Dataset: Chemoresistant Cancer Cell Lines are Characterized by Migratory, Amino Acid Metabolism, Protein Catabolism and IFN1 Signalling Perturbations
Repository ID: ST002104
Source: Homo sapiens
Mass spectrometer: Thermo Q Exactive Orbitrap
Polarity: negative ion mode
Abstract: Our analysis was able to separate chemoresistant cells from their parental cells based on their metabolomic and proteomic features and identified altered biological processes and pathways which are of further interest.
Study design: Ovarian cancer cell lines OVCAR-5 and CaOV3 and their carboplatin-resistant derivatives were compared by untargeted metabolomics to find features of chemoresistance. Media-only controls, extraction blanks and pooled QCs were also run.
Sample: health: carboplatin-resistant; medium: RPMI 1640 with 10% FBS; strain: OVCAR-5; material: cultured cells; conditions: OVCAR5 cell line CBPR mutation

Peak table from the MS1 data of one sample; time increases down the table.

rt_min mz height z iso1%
18.16 513.3282 1.4e6 - -
18.16 216.7951 9.9e5 - -
18.16 452.3313 6.5e5 - -
18.16 328.6643 3.3e5 - -
18.18 94.9804 2.4e6 - -
18.18 227.2012 6.6e5 - -
18.19 342.8248 2.3e5 - -
18.21 96.9694 2.4e6 - -
18.24 212.7999 1.2e6 - -
18.25 451.3278 1.9e6 - -
18.25 293.1755 3.8e5 - -
18.25 218.7928 3.1e5 - -
18.27 96.9694 2.2e6 - -
18.35 275.0170 4.3e5 - -
18.36 94.9804 2.2e6 - -
18.36 276.7986 6.1e5 - -
18.36 295.7680 5.3e5 - -
18.36 205.8116 2.8e5 - -
18.44 94.9803 2.2e6 - -
18.44 182.9310 1.0e6 - -
18.48 138.9412 9.1e5 - -
18.48 604.0690 4.2e5 - -
18.50 205.8162 2.4e5 - -
18.53 94.9803 2.1e6 - -
18.53 272.8381 4.4e5 - -
18.57 205.8518 2.9e5 - -
18.59 204.8379 3.8e5 - -
18.60 96.9597 9.6e5 - -
18.64 220.8868 2.2e6 - -
18.65 543.9429 4.1e5 - -
18.65 226.1640 3.8e5 - -
18.65 297.7656 3.7e5 - -
18.65 180.8126 2.5e5 - -
18.67 98.9488 3.3e5 - -
18.67 118.9636 2.4e5 - -
18.68 200.9415 5.5e5 - -
18.68 196.9254 4.7e5 - -
18.68 97.9835 4.6e5 - -
18.70 129.0191 1.7e6 - -
18.70 87.0084 4.5e5 - -
18.71 212.9886 2.7e5 - -
18.71 504.7992 2.5e5 - -
18.73 328.9310 9.3e5 - -
18.73 111.0085 8.1e5 - -
18.73 252.9327 3.3e5 - -
18.73 85.0293 2.8e5 - -
18.73 268.9553 2.4e5 - -
18.74 266.9311 9.9e5 - -
18.74 482.9601 5.2e5 - -
18.74 230.9990 3.7e5 - -
18.74 326.9424 3.3e5 - -
18.74 404.8435 3.1e5 - -
18.74 308.8992 2.7e5 - -
18.74 116.9681 2.4e5 - -
18.74 466.8431 2.4e5 - -
18.76 466.7061 3.1e5 - -
18.77 98.9556 6.3e5 - -
18.77 412.7376 3.7e5 - -
18.77 428.8872 3.7e5 - -
18.77 95.0060 3.5e5 - -
18.79 196.9161 2.5e6 - -
18.79 334.8276 1.1e6 - -
18.79 410.7385 7.9e5 - -
18.79 136.9133 7.4e5 - -
18.79 270.8380 6.0e5 - -
18.79 366.8868 4.6e5 - -
18.79 434.7841 4.1e5 - -
18.79 118.9417 3.6e5 - -
18.79 364.8981 3.4e5 - -
18.79 610.6541 3.3e5 - -
18.79 422.0869 2.7e5 - -
18.79 364.7609 2.3e5 - -
18.80 94.9803 2.1e6 - -
18.80 372.7831 1.6e6 - -
18.80 274.8248 1.3e6 - -
18.80 308.7938 8.2e5 - -
18.80 232.8827 8.2e5 - -
18.80 194.9271 5.4e5 - -
18.80 510.6964 4.3e5 - -
18.80 174.9079 4.2e5 - -
18.80 548.6531 4.1e5 - -
18.80 118.9636 3.4e5 - -
18.80 256.2359 2.7e5 - -
18.80 330.7917 2.4e5 - -
18.82 234.8716 1.3e6 - -
18.82 152.9263 1.0e6 - -
18.82 192.8797 9.7e5 - -
18.82 96.9353 5.2e5 - -
18.82 256.8539 4.4e5 - -
18.82 572.6971 3.6e5 - -
18.82 205.8117 2.8e5 - -
18.83 472.7393 1.0e6 - -
18.83 328.7930 6.9e5 - -
18.83 408.7518 2.5e5 - -
18.85 219.1750 2.7e5 - -
18.85 144.9541 2.4e5 - -
18.86 198.8646 3.5e5 - -
18.86 116.9670 2.7e5 - -
18.88 185.8679 2.5e6 - -
18.88 209.8273 2.2e6 - -
18.88 274.8006 4.8e5 - -
18.89 712.5992 2.8e5 - -
18.91 119.0014 6.8e5 - -
18.91 242.8945 6.3e5 - -
18.92 237.8642 7.3e5 - -
18.92 676.6387 4.4e5 - -
18.92 282.8872 3.7e5 - -
18.92 160.9630 3.3e5 - -
18.92 116.9692 3.1e5 - -
18.92 486.7510 2.9e5 - -
18.92 234.8816 2.5e5 - -
18.92 98.9666 2.3e5 - -
18.94 222.8847 4.1e5 - -
18.94 460.8169 3.2e5 - -
18.94 836.5974 2.7e5 - -
18.95 200.9028 2.1e6 - -
18.95 240.8566 4.7e5 - -
18.95 134.8759 2.5e5 - -
18.95 116.9506 2.5e5 - -
18.95 838.5964 2.5e5 - -
18.97 300.8590 1.6e6 - -
18.97 134.9251 3.8e5 - -
18.97 203.8536 2.3e5 - -
18.98 474.7283 1.1e6 - -
18.98 420.7993 6.0e5 - -
18.98 190.8915 5.4e5 - -
18.98 362.8596 4.5e5 - -
19.00 536.7288 2.2e6 1 14
19.00 360.8613 1.9e6 - -
19.00 177.9311 1.6e6 - -
19.00 400.8151 1.6e6 1 8
19.00 430.7382 1.3e6 - -
19.00 262.9028 1.1e6 - -
19.00 156.9132 1.1e6 - -
19.00 600.7280 5.9e5 - -
19.00 698.6860 5.8e5 - -
19.00 210.8814 3.4e5 - -
19.00 800.6406 2.5e5 - -
19.01 254.8719 2.2e6 - -
19.01 196.8663 1.3e6 - -
19.01 320.8427 7.9e5 - -
19.01 276.8531 7.3e5 - -
19.01 172.9254 6.2e5 - -
19.01 358.7983 6.0e5 - -
19.01 574.6846 5.9e5 - -
19.01 476.7264 5.3e5 - -
19.01 514.6820 4.9e5 - -
19.01 440.7700 3.9e5 - -
19.01 199.9083 3.9e5 - -
19.01 576.6831 3.3e5 - -
19.01 700.6840 2.9e5 - -
19.01 614.6392 2.6e5 - -
19.03 438.7710 1.9e6 - -
19.03 636.6852 1.2e6 - -
19.03 512.6836 8.4e5 - -
19.03 638.6830 6.3e5 - -
19.03 738.6397 3.6e5 - -
19.04 538.7272 1.1e6 - -
19.04 598.7295 1.1e6 1 16
19.04 256.8696 6.1e5 - -
19.04 272.8380 5.6e5 - -
19.04 378.7690 2.8e5 - -
19.04 372.7928 2.6e5 - -
19.06 674.6409 6.5e5 - -
19.06 612.6419 3.5e5 - -
19.08 105.9356 1.8e6 - -
19.08 161.9523 1.1e6 - -
19.08 432.7368 6.5e5 - -
19.08 736.6414 5.3e5 1 24
19.08 179.9292 2.7e5 - -
19.09 94.9803 1.9e6 - -
19.09 98.9489 4.3e5 - -
19.09 399.8206 3.2e5 - -
19.09 774.5985 2.4e5 - -
19.09 115.9753 2.3e5 - -
19.11 498.7732 1.7e6 - -
19.11 294.8246 1.1e6 - -
19.11 500.7715 7.5e5 - -
19.11 798.6410 4.1e5 - -
19.11 392.7824 3.5e5 - -
19.11 340.8135 3.5e5 - -
19.11 520.7547 3.3e5 - -
19.12 141.9734 9.4e5 - -
19.12 540.7265 2.5e5 - -
19.12 414.7649 2.4e5 - -
19.14 162.9534 5.3e5 - -
19.14 382.8430 3.1e5 - -
19.14 556.7061 2.4e5 - -
19.15 97.9835 6.4e5 - -
19.15 189.8643 5.2e5 - -
19.15 437.7754 3.5e5 - -
19.15 678.4988 2.9e5 - -
19.17 187.8661 2.2e6 - -
19.18 261.9087 3.6e5 - -
19.20 140.9786 5.1e5 - -
19.21 487.7499 2.4e5 - -
19.24 620.7112 2.4e5 - -
19.32 97.9836 3.9e5 - -
19.32 205.8116 2.8e5 - -
19.38 116.9680 2.5e5 - -
